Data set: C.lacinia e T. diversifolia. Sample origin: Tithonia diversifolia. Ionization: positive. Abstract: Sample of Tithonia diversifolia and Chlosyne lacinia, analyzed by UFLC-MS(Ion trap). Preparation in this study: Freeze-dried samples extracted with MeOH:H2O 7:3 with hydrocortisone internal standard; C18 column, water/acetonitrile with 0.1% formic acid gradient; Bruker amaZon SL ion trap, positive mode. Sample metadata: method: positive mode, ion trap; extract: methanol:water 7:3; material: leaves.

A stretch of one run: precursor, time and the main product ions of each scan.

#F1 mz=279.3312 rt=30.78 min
m/z: 270.7420 int: 31,
m/z: 221.1850 int: 35,
m/z: 219.1632 int: 1000,
m/z: 205.0807 int: 52,
m/z: 201.1370 int: 150,
m/z: 149.1068 int: 232

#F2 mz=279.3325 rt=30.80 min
m/z: 243.1790 int: 13,
m/z: 232.9607 int: 57,
m/z: 219.1004 int: 1000,
m/z: 201.1139 int: 121,
m/z: 149.0999 int: 321

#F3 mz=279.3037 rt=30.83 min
m/z: 237.2735 int: 46,
m/z: 219.1340 int: 1000,
m/z: 215.1787 int: 20,
m/z: 205.1062 int: 177,
m/z: 201.1209 int: 147,
m/z: 194.0860 int: 19,
m/z: 173.1483 int: 55,
m/z: 149.0832 int: 611

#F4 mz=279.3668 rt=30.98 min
m/z: 243.1796 int: 14,
m/z: 223.1476 int: 15,
m/z: 221.0858 int: 31,
m/z: 219.1439 int: 1000,
m/z: 215.2419 int: 53,
m/z: 205.2067 int: 275,
m/z: 201.0439 int: 60,
m/z: 194.0398 int: 24,
m/z: 149.1207 int: 280,
m/z: 148.8739 int: 63,
m/z: 143.1482 int: 27

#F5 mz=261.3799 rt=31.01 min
m/z: 243.2725 int: 61,
m/z: 243.1200 int: 378,
m/z: 237.9914 int: 68,
m/z: 225.1246 int: 152,
m/z: 215.1931 int: 1000,
m/z: 201.0843 int: 138,
m/z: 199.1472 int: 29,
m/z: 197.1458 int: 14,
m/z: 183.2081 int: 198,
m/z: 175.1784 int: 31,
m/z: 173.1792 int: 138,
m/z: 164.1795 int: 115,
m/z: 158.1163 int: 30

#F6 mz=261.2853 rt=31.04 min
m/z: 243.1782 int: 1000,
m/z: 215.2419 int: 106,
m/z: 215.1489 int: 495,
m/z: 201.1405 int: 346,
m/z: 197.1027 int: 105,
m/z: 173.1481 int: 66,
m/z: 145.1769 int: 38,
m/z: 141.1107 int: 14

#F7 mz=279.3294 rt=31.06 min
m/z: 261.3201 int: 16,
m/z: 220.9917 int: 24,
m/z: 219.1120 int: 1000,
m/z: 205.1478 int: 17,
m/z: 201.1121 int: 179,
m/z: 149.0984 int: 205

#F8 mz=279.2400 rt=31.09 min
m/z: 243.2414 int: 12,
m/z: 237.9926 int: 69,
m/z: 232.1794 int: 30,
m/z: 228.9919 int: 33,
m/z: 225.0853 int: 41,
m/z: 219.1580 int: 1000,
m/z: 205.1332 int: 170,
m/z: 204.8000 int: 31,
m/z: 201.1171 int: 205,
m/z: 191.2108 int: 65,
m/z: 149.0944 int: 318

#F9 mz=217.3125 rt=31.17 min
m/z: 199.0851 int: 1000

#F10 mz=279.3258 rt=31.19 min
m/z: 261.2126 int: 46,
m/z: 223.1482 int: 26,
m/z: 219.1588 int: 1000,
m/z: 215.1173 int: 14,
m/z: 205.0472 int: 157,
m/z: 204.7731 int: 20,
m/z: 201.0978 int: 270,
m/z: 187.2105 int: 38,
m/z: 173.1539 int: 38,
m/z: 167.1483 int: 45,
m/z: 149.0776 int: 187

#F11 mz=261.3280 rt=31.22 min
m/z: 244.9920 int: 129,
m/z: 244.1795 int: 150,
m/z: 243.1725 int: 1000,
m/z: 233.1148 int: 26,
m/z: 225.1182 int: 160,
m/z: 219.2214 int: 311,
m/z: 215.1373 int: 478,
m/z: 214.9084 int: 316,
m/z: 201.1236 int: 234,
m/z: 197.1292 int: 62,
m/z: 188.1171 int: 131,
m/z: 187.1779 int: 69,
m/z: 161.0857 int: 60,
m/z: 118.9919 int: 86

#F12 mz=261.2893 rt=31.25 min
m/z: 243.1958 int: 1000,
m/z: 240.2731 int: 165,
m/z: 225.1168 int: 190,
m/z: 219.9297 int: 70,
m/z: 217.1471 int: 47,
m/z: 215.2354 int: 327,
m/z: 203.2107 int: 144,
m/z: 163.1793 int: 81,
m/z: 156.1483 int: 86,
m/z: 137.1778 int: 14,
m/z: 131.1170 int: 66
